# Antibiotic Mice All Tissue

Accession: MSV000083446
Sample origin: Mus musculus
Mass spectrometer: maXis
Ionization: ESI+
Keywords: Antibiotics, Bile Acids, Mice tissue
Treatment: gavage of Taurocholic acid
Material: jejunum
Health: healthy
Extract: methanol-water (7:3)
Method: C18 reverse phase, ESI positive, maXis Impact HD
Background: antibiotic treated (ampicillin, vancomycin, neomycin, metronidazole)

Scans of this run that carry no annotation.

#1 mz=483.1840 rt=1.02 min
[84.079] 23
[85.070] 3
[127.051] 32
[130.086] 82
[131.090] 9
[136.076] 4
[147.113] 100
[148.116] 5
[187.101] 4
[235.098] 4

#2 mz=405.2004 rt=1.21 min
[93.075] 4
[120.081] 100
[127.049] 15
[139.046] 3
[148.110] 3
[166.087] 30
[172.058] 3
[173.127] 4
[201.092] 4

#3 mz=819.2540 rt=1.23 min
[84.082] 5
[130.082] 11
[147.112] 100
[148.115] 7
[171.114] 4
[175.116] 13
[198.025] 4
[217.069] 6
[291.136] 5
[333.152] 6
[381.039] 5

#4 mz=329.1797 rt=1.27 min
[91.058] 8
[103.054] 22
[107.049] 9
[116.068] 5
[120.082] 100
[125.060] 5
[127.087] 8
[130.067] 11
[166.081] 15
[174.095] 6
[180.067] 5
[216.100] 8
[220.022] 6
[295.138] 5

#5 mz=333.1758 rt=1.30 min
[84.040] 6
[86.098] 11
[102.057] 9
[103.055] 13
[108.048] 9
[120.082] 100
[121.085] 13
[130.051] 10
[131.087] 6
[143.118] 7
[147.113] 6
[163.068] 6
[166.089] 13
[197.066] 6

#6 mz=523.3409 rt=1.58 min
[102.053] 6
[157.112] 6
[173.057] 8
[175.119] 100
[176.125] 11
[184.115] 7
[204.069] 7
[213.094] 8
[217.083] 10
[255.145] 8
[277.095] 6
[286.104] 7
[328.151] 6
[329.176] 6

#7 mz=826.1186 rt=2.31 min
[188.070] 47
[189.070] 4
[205.096] 16
[622.028] 100
[623.034] 15

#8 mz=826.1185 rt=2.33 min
[188.070] 46
[189.071] 7
[205.095] 20
[622.030] 100
[623.028] 14

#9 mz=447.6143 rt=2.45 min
[86.099] 6
[136.062] 100
[137.062] 7
[152.057] 29
[173.128] 9
[185.161] 5
[187.072] 8
[200.102] 6
[201.086] 10
[201.123] 12
[216.087] 14
[217.083] 8
[229.117] 6
[332.077] 6

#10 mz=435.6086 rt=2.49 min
[112.051] 35
[135.030] 5
[136.062] 75
[152.058] 100
[153.061] 6
[173.093] 5
[191.103] 10
[192.105] 5
[197.132] 8
[201.122] 10
[215.138] 11
[216.089] 26
[221.122] 4
[332.078] 8

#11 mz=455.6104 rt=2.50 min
[135.031] 4
[136.061] 28
[137.067] 4
[152.057] 100
[153.046] 8
[155.080] 3
[161.059] 5
[187.112] 3
[214.119] 4
[216.090] 22
[217.115] 5
[218.086] 3
[227.103] 3
[245.107] 5

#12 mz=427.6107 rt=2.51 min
[81.036] 4
[112.050] 19
[116.073] 3
[120.077] 3
[136.062] 100
[137.065] 13
[192.077] 4
[216.084] 9

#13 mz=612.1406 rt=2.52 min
[136.062] 68
[137.067] 9
[152.057] 100
[153.053] 15
[161.062] 7
[203.101] 7
[216.086] 40
[217.087] 12
[227.092] 7
[230.113] 8
[232.083] 14
[332.075] 33
[412.105] 7
[492.062] 18

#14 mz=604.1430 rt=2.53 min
[112.050] 11
[136.062] 100
[152.057] 98
[216.086] 47
[230.113] 13
[231.099] 13
[244.132] 15
[248.124] 15
[287.133] 16
[332.074] 35
[384.219] 10
[492.066] 18
[493.067] 10
[602.324] 11

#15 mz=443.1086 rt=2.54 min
[116.069] 6
[136.061] 100
[137.065] 8
[143.117] 6
[152.055] 92
[171.112] 8
[187.110] 7
[197.125] 5
[201.119] 4
[203.102] 5
[215.140] 6
[216.086] 15
[231.100] 6
[332.085] 5

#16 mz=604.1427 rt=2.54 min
[126.067] 8
[136.063] 100
[147.077] 11
[152.056] 57
[187.106] 10
[216.089] 32
[244.129] 10
[332.077] 13
[358.162] 9
[372.174] 9
[459.213] 7
[492.060] 21
[493.073] 8
[602.319] 10

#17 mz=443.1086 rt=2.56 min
[136.032] 7
[136.062] 99
[152.056] 100
[153.059] 11
[161.060] 7
[169.132] 10
[173.125] 13
[197.130] 16
[203.103] 7
[215.135] 16
[216.086] 11
[243.110] 17
[244.127] 8
[245.117] 7

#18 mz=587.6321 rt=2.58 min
[112.052] 82
[136.063] 96
[152.057] 100
[155.083] 38
[161.060] 29
[192.076] 22
[215.135] 18
[216.089] 32
[246.045] 59
[252.132] 51
[323.210] 20
[332.079] 32
[351.203] 37
[585.289] 44

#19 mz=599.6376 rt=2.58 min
[81.035] 5
[112.052] 5
[126.065] 6
[136.062] 100
[137.062] 12
[152.055] 75
[161.058] 6
[216.085] 37
[232.081] 17
[244.127] 7
[332.075] 29
[371.195] 5
[392.144] 5
[492.066] 15

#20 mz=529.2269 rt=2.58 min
[112.052] 67
[127.089] 11
[152.056] 17
[173.092] 19
[183.077] 17
[198.126] 11
[209.092] 100
[226.120] 35
[227.117] 15
[244.125] 24
[286.174] 35
[287.174] 12
[296.164] 30
[357.215] 18

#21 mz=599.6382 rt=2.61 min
[81.035] 12
[126.070] 8
[136.062] 100
[152.057] 72
[161.056] 7
[216.088] 50
[232.083] 13
[245.087] 9
[263.103] 17
[332.074] 9
[392.145] 11
[433.177] 7
[479.186] 9
[492.065] 12

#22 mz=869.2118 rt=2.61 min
[112.055] 13
[136.061] 100
[137.064] 11
[152.057] 26
[161.061] 14
[192.073] 8
[216.087] 43
[304.163] 12
[332.076] 42
[431.195] 10
[645.115] 8
[716.152] 16
[734.184] 10
[869.212] 19

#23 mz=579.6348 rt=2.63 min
[112.050] 43
[136.062] 100
[152.056] 8
[161.059] 8
[187.109] 6
[192.079] 8
[201.123] 7
[203.100] 6
[213.122] 8
[216.086] 29
[217.083] 12
[243.135] 6
[332.075] 18
[346.125] 7

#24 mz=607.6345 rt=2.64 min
[136.061] 43
[152.057] 100
[185.093] 8
[216.087] 25
[217.088] 9
[217.114] 9
[241.081] 9
[245.081] 8
[259.085] 10
[300.120] 9
[330.124] 18
[385.129] 9
[401.163] 13
[605.285] 11

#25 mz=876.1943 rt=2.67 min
[81.035] 11
[136.061] 8
[152.055] 100
[153.062] 16
[161.058] 28
[173.130] 8
[207.077] 9
[216.085] 9
[232.082] 10
[305.053] 40
[306.058] 8
[323.081] 9
[368.159] 9
[627.096] 8

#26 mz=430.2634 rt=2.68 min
[112.051] 21
[127.050] 35
[136.062] 100
[137.066] 11
[147.079] 14
[172.067] 10
[173.127] 10
[185.093] 14
[187.107] 11
[189.085] 11
[215.135] 12
[216.085] 13
[243.134] 12
[245.108] 16

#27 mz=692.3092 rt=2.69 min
[148.060] 27
[173.127] 93
[201.123] 100
[231.097] 21
[244.089] 21
[249.107] 34
[272.163] 27
[288.119] 21
[345.139] 21
[387.188] 26
[403.146] 27
[421.155] 21
[474.180] 23
[492.193] 21

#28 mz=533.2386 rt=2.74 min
[141.103] 80
[143.082] 41
[143.115] 23
[150.057] 18
[153.066] 19
[169.098] 63
[171.077] 17
[171.111] 20
[187.109] 25
[188.105] 33
[216.096] 31
[221.094] 27
[268.127] 18
[318.148] 100

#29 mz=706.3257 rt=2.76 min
[187.070] 56
[215.137] 60
[243.130] 49
[244.093] 47
[256.093] 56
[270.107] 70
[288.118] 57
[309.121] 55
[327.128] 89
[345.138] 53
[385.131] 51
[438.160] 45
[456.171] 100
[474.181] 86

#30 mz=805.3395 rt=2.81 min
[129.102] 100
[212.100] 12
[213.087] 41
[221.096] 11
[226.118] 28
[244.126] 38
[337.142] 10
[344.120] 26
[355.162] 19
[373.165] 35
[433.176] 57
[434.177] 12
[716.287] 11
[805.342] 84

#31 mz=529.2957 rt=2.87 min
[86.099] 12
[169.094] 14
[169.129] 15
[171.115] 15
[187.102] 28
[197.127] 19
[199.108] 27
[201.118] 21
[214.118] 20
[245.113] 100
[246.111] 18
[272.163] 18
[342.160] 21
[343.171] 17

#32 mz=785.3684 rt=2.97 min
[169.094] 23
[187.105] 23
[240.132] 79
[241.081] 14
[241.133] 16
[341.177] 19
[342.131] 71
[355.193] 74
[356.196] 17
[360.140] 19
[413.166] 100
[414.166] 15
[431.178] 32
[622.022] 21

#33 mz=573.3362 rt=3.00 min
[86.098] 41
[175.120] 41
[185.093] 32
[187.107] 19
[201.120] 20
[215.138] 22
[217.084] 22
[217.121] 15
[229.115] 21
[231.097] 19
[259.141] 37
[270.181] 17
[298.180] 22
[573.334] 100

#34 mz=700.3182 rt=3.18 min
[129.074] 8
[159.075] 8
[169.139] 9
[175.120] 100
[176.125] 7
[185.093] 16
[217.122] 8
[229.154] 83
[230.156] 16
[316.180] 7
[385.222] 8
[454.167] 8
[472.185] 7
[700.313] 7

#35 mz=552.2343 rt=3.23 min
[110.073] 9
[120.081] 100
[121.085] 9
[136.076] 9
[159.078] 27
[175.119] 33
[217.099] 17
[228.097] 10
[235.110] 10
[241.080] 9
[256.069] 9
[256.101] 9
[263.103] 33
[274.107] 26

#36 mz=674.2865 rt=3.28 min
[106.049] 8
[175.121] 100
[176.130] 9
[187.104] 13
[203.100] 7
[221.074] 14
[243.107] 7
[244.126] 12
[298.153] 7
[316.181] 9
[328.157] 12
[334.165] 7
[456.242] 8
[456.284] 7

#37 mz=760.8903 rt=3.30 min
[175.119] 100
[176.120] 11
[177.125] 7
[203.096] 9
[240.137] 7
[342.136] 24
[343.139] 7
[360.155] 8
[413.172] 19
[431.188] 22
[432.178] 7
[583.167] 7
[587.291] 6
[758.347] 16

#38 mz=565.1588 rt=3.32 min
[169.098] 34
[175.119] 67
[295.067] 42
[325.078] 33
[337.074] 31
[349.076] 42
[361.073] 24
[379.087] 100
[391.086] 56
[397.091] 39
[409.098] 38
[427.111] 23
[433.100] 33
[511.126] 24

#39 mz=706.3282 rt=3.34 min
[158.096] 8
[173.089] 7
[175.120] 100
[176.123] 12
[187.071] 9
[244.094] 10
[256.094] 7
[270.114] 8
[281.120] 16
[288.121] 7
[326.169] 8
[569.251] 7
[587.267] 15
[588.262] 8

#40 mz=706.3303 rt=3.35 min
[175.120] 100
[176.126] 7
[187.072] 7
[215.144] 9
[243.097] 9
[244.097] 10
[288.122] 8
[326.172] 10
[345.150] 13
[456.171] 13
[474.195] 12
[559.282] 9
[569.278] 8
[587.268] 9

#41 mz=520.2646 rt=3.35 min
[102.056] 7
[116.074] 5
[141.069] 7
[158.096] 4
[159.076] 7
[175.120] 100
[176.119] 4
[217.122] 4
[270.111] 19
[271.112] 5
[285.156] 5
[288.122] 24
[289.128] 5
[383.186] 5

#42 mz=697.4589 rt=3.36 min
[175.120] 100
[176.123] 11
[187.113] 4
[204.099] 4
[349.231] 15
[350.239] 3
[407.244] 4
[504.286] 7

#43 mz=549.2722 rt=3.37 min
[133.062] 41
[157.097] 22
[159.077] 16
[175.121] 100
[185.094] 25
[214.117] 28
[217.081] 22
[228.133] 27
[231.144] 44
[244.096] 21
[297.158] 17
[314.180] 15
[397.226] 15
[438.202] 35

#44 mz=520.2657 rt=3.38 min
[102.057] 9
[120.084] 5
[147.082] 6
[159.076] 6
[171.123] 5
[173.096] 7
[175.121] 100
[176.124] 5
[187.075] 5
[230.076] 5
[231.096] 5
[270.109] 10
[288.121] 12
[317.223] 5

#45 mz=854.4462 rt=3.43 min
[136.074] 12
[175.119] 100
[176.125] 12
[230.113] 7
[231.150] 7
[327.170] 95
[328.173] 13
[342.177] 9
[366.142] 6
[396.189] 6
[414.200] 25
[435.182] 8
[528.291] 8
[854.451] 8

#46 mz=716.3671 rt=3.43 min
[116.074] 8
[147.079] 8
[171.119] 6
[173.092] 37
[175.120] 100
[185.094] 7
[186.092] 7
[187.112] 6
[225.105] 8
[242.152] 8
[277.123] 11
[298.179] 7
[416.183] 7
[713.400] 7

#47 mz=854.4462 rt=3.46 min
[174.046] 4
[175.119] 100
[176.122] 9
[204.091] 6
[230.115] 8
[327.167] 46
[328.180] 6
[342.182] 5
[349.242] 6
[350.234] 5
[414.198] 7
[528.291] 17
[669.326] 7
[854.450] 11

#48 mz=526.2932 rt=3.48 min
[102.058] 7
[116.072] 5
[141.103] 6
[175.121] 100
[176.123] 15
[185.130] 7
[195.081] 7
[213.120] 5
[245.085] 10
[245.115] 53
[246.115] 11
[301.177] 5
[342.169] 50
[343.170] 12

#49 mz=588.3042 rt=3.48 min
[175.118] 100
[176.121] 12
[185.131] 15
[187.070] 14
[187.106] 19
[187.144] 12
[197.132] 17
[200.108] 11
[227.111] 15
[228.142] 12
[268.167] 13
[271.148] 18
[329.150] 12
[389.166] 11

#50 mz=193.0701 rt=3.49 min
[99.010] 6
[119.035] 30
[125.039] 5
[135.042] 5
[136.063] 100
[137.068] 14
[151.086] 8

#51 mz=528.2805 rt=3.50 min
[141.103] 11
[155.083] 12
[175.122] 19
[187.110] 34
[197.131] 15
[215.141] 12
[218.113] 15
[228.137] 12
[230.119] 12
[245.116] 39
[272.164] 17
[286.177] 12
[342.170] 100
[343.173] 15

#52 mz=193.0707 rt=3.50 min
[84.083] 12
[92.026] 4
[110.075] 5
[119.031] 6
[136.064] 100
[137.066] 16
[148.046] 6
[178.073] 9

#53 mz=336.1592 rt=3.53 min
[91.062] 7
[102.060] 9
[103.057] 14
[116.074] 10
[119.050] 9
[120.084] 100
[121.087] 16
[126.092] 7
[136.078] 38
[175.119] 8
[177.051] 7
[177.104] 11
[192.121] 7
[195.075] 7

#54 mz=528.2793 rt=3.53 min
[126.092] 24
[147.078] 31
[175.121] 65
[187.108] 65
[211.144] 34
[212.104] 23
[215.137] 27
[245.116] 34
[272.165] 25
[296.199] 27
[298.177] 22
[316.192] 40
[342.167] 100
[360.141] 26

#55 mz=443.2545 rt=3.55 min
[116.073] 60
[143.119] 43
[171.151] 88
[173.097] 23
[175.123] 18
[183.114] 21
[187.114] 26
[187.143] 18
[196.063] 34
[199.145] 66
[201.125] 33
[227.103] 100
[228.108] 26
[229.120] 27

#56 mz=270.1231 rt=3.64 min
[83.065] 8
[93.047] 11
[95.057] 10
[98.060] 5
[110.029] 6
[110.073] 100
[111.053] 7
[111.079] 12
[138.128] 7
[156.076] 7
[162.064] 5
[165.079] 6
[179.096] 6
[190.063] 6

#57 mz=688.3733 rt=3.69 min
[188.072] 69
[205.099] 34
[229.156] 29
[243.110] 69
[311.178] 25
[314.185] 100
[315.191] 28
[342.181] 37
[371.215] 23
[399.205] 29
[456.231] 22
[541.314] 33
[569.316] 30
[688.368] 37

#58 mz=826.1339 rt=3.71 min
[188.073] 44
[189.077] 5
[205.100] 20
[206.101] 3
[622.040] 100
[623.044] 13

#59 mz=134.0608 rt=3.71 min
[82.058] 6
[89.041] 9
[93.059] 9
[95.051] 6
[103.059] 7
[105.067] 7
[106.075] 8
[107.046] 6
[115.054] 26
[116.059] 13
[117.060] 100
[118.061] 15
[119.064] 6
[130.067] 55

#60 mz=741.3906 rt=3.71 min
[188.073] 19
[211.147] 19
[213.126] 20
[230.115] 40
[231.102] 26
[302.136] 18
[325.192] 100
[326.193] 20
[396.235] 24
[399.188] 24
[440.260] 62
[441.261] 25
[626.323] 24
[741.396] 19

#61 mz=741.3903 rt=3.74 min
[188.072] 87
[204.137] 100
[205.097] 57
[205.140] 23
[213.126] 67
[230.116] 46
[231.101] 33
[302.137] 32
[325.191] 84
[396.230] 30
[440.256] 68
[441.255] 26
[626.327] 46
[741.385] 25

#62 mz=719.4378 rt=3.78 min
[129.104] 6
[187.107] 4
[188.072] 29
[204.136] 100
[205.098] 22
[205.140] 11
[404.207] 5
[405.201] 5
[462.272] 5
[480.281] 9

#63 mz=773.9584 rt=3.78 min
[126.025] 3
[261.159] 14
[262.155] 5
[462.272] 20
[463.275] 5
[480.284] 100
[481.288] 27
[482.284] 8
[498.295] 19
[499.297] 6
[516.305] 11
[517.306] 3

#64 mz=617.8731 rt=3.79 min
[126.023] 5
[129.103] 5
[186.127] 5
[187.108] 6
[204.136] 100
[205.139] 15
[355.268] 6
[462.273] 11
[463.279] 4
[480.229] 3
[480.286] 35
[481.287] 9
[540.025] 3

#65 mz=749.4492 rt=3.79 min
[216.134] 3
[231.173] 15
[232.142] 100
[233.149] 14
[234.147] 67
[235.148] 11
[462.272] 3
[480.284] 7

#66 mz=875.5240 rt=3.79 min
[204.136] 100
[205.101] 15
[205.136] 11
[360.200] 24
[361.206] 13
[362.207] 23
[363.193] 28
[462.279] 10
[480.285] 55
[481.296] 21
[498.294] 18
[516.303] 12
[719.443] 26
[720.446] 12

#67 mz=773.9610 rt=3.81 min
[126.023] 3
[337.257] 3
[462.274] 20
[463.278] 7
[480.285] 100
[481.288] 29
[482.288] 7
[498.297] 23
[499.296] 7
[516.308] 8

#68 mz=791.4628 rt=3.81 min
[126.020] 3
[129.107] 4
[258.145] 13
[275.176] 16
[276.163] 100
[277.164] 11
[278.167] 3
[462.267] 3
[480.289] 7
[481.283] 4

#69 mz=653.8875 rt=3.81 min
[126.027] 14
[248.161] 7
[255.142] 12
[258.148] 10
[275.172] 24
[276.163] 100
[277.167] 11
[337.250] 6
[355.268] 9
[390.192] 6
[462.275] 12
[480.285] 40
[481.286] 17
[498.295] 8

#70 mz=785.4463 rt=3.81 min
[126.023] 4
[337.258] 3
[462.275] 25
[463.277] 8
[480.285] 100
[481.289] 36
[482.287] 10
[498.296] 16
[499.298] 5
[516.304] 4

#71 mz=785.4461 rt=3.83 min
[126.025] 5
[337.254] 4
[355.267] 3
[462.273] 24
[463.277] 7
[480.285] 100
[481.288] 32
[482.285] 9
[498.294] 16
[499.298] 5
[516.304] 3

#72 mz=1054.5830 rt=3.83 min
[462.278] 11
[480.284] 100
[481.289] 26
[482.283] 10
[498.299] 24
[516.305] 16
[796.432] 11
[796.936] 10
[797.429] 9
[981.533] 12
[999.546] 10
[1017.560] 11
[1035.559] 12
[1054.579] 53

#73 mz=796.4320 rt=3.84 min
[276.168] 24
[277.169] 19
[462.274] 30
[480.284] 100
[481.286] 30
[520.268] 16
[538.276] 71
[538.784] 40
[539.293] 24
[539.781] 26
[741.895] 27
[751.410] 22
[777.919] 15
[796.427] 60

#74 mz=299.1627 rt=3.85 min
[96.084] 9
[109.104] 9
[119.089] 22
[160.123] 10
[163.973] 40
[181.985] 29
[182.114] 9
[183.122] 18
[184.019] 24
[199.993] 100
[213.166] 11
[215.154] 9
[218.007] 26
[222.979] 9

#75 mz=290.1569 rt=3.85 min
[119.088] 20
[143.090] 18
[147.992] 29
[159.119] 33
[160.127] 16
[166.003] 26
[173.134] 15
[184.016] 100
[185.013] 13
[185.138] 19
[186.013] 26
[238.027] 16
[268.068] 19
[276.082] 15

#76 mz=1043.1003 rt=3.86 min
[462.280] 12
[463.281] 5
[480.220] 4
[480.287] 100
[481.289] 23
[482.298] 11
[498.295] 27
[499.302] 6
[516.304] 9
[517.315] 4
[518.310] 6
[1031.615] 11
[1032.621] 5
[1035.628] 3

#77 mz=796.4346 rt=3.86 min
[126.024] 12
[337.259] 5
[338.265] 4
[355.266] 4
[462.277] 26
[463.279] 11
[480.288] 100
[481.290] 27
[482.287] 8
[498.297] 15
[499.303] 5
[796.434] 4

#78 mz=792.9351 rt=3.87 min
[126.024] 10
[274.192] 20
[275.190] 5
[276.139] 5
[276.166] 4
[337.257] 4
[355.269] 4
[462.277] 32
[463.280] 8
[480.286] 100
[481.289] 26
[482.287] 10
[498.298] 13
[499.305] 5

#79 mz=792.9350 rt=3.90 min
[126.024] 8
[274.189] 22
[275.186] 5
[276.143] 10
[278.159] 9
[355.271] 7
[462.273] 26
[463.278] 6
[480.286] 100
[481.287] 25
[482.286] 13
[498.292] 14
[499.303] 11
[560.292] 5

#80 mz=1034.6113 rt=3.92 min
[462.274] 19
[463.277] 6
[480.285] 100
[481.288] 31
[482.287] 9
[498.296] 24
[499.300] 7
[516.307] 9
[517.310] 3
[1031.607] 10
[1032.609] 7

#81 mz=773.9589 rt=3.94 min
[126.025] 4
[462.275] 21
[463.278] 5
[480.286] 100
[481.290] 28
[482.289] 8
[498.297] 23
[499.301] 7
[516.308] 7

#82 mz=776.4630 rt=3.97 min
[126.024] 4
[337.254] 3
[462.273] 22
[463.277] 6
[480.284] 100
[481.287] 30
[482.286] 10
[498.295] 23
[499.301] 7
[516.307] 8

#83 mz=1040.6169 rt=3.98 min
[462.267] 14
[480.283] 100
[481.284] 52
[482.291] 14
[483.285] 11
[498.298] 32
[499.300] 10
[516.303] 36
[518.310] 8
[538.290] 22
[1031.613] 33
[1032.614] 22
[1033.596] 8
[1033.624] 8

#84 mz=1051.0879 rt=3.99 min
[462.275] 23
[480.286] 100
[481.281] 36
[498.297] 49
[514.290] 8
[516.315] 21
[532.309] 9
[533.298] 9
[538.291] 18
[539.287] 8
[552.286] 9
[1031.612] 23
[1032.609] 15
[1033.595] 11

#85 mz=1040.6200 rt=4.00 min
[462.268] 10
[480.283] 100
[481.288] 38
[496.269] 6
[498.299] 24
[499.301] 6
[516.308] 19
[517.304] 8
[532.302] 7
[534.260] 5
[538.284] 11
[1031.604] 45
[1032.625] 20
[1033.608] 20

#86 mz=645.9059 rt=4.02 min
[126.024] 8
[260.201] 100
[261.202] 13
[337.259] 5
[355.266] 4
[462.270] 14
[463.273] 5
[480.285] 30
[481.292] 12
[498.301] 4

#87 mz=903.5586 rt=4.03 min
[260.199] 100
[261.204] 15
[265.117] 9
[388.262] 42
[389.247] 32
[390.246] 9
[462.271] 18
[480.283] 69
[481.286] 19
[498.290] 28
[516.302] 16
[775.497] 60
[776.506] 35
[777.503] 10

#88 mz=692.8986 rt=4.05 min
[126.026] 19
[175.121] 20
[203.108] 28
[231.104] 55
[347.234] 77
[357.258] 47
[359.245] 22
[361.247] 20
[435.246] 32
[462.274] 43
[480.281] 100
[481.286] 45
[482.287] 20
[639.395] 23

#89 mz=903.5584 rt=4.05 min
[260.199] 100
[261.204] 20
[388.260] 97
[389.203] 13
[389.249] 66
[390.253] 17
[462.272] 13
[480.285] 92
[481.290] 27
[482.281] 15
[498.289] 24
[516.304] 19
[775.509] 57
[776.494] 32

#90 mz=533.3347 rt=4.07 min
[95.090] 15
[126.025] 100
[147.122] 18
[159.120] 31
[173.133] 17
[199.153] 16
[208.068] 19
[213.160] 16
[319.242] 19
[337.255] 49
[355.266] 29
[462.274] 41
[480.295] 17
[518.233] 40

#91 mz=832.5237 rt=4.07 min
[147.112] 4
[246.183] 4
[317.224] 100
[318.226] 17
[462.276] 7
[480.284] 11
[481.284] 5
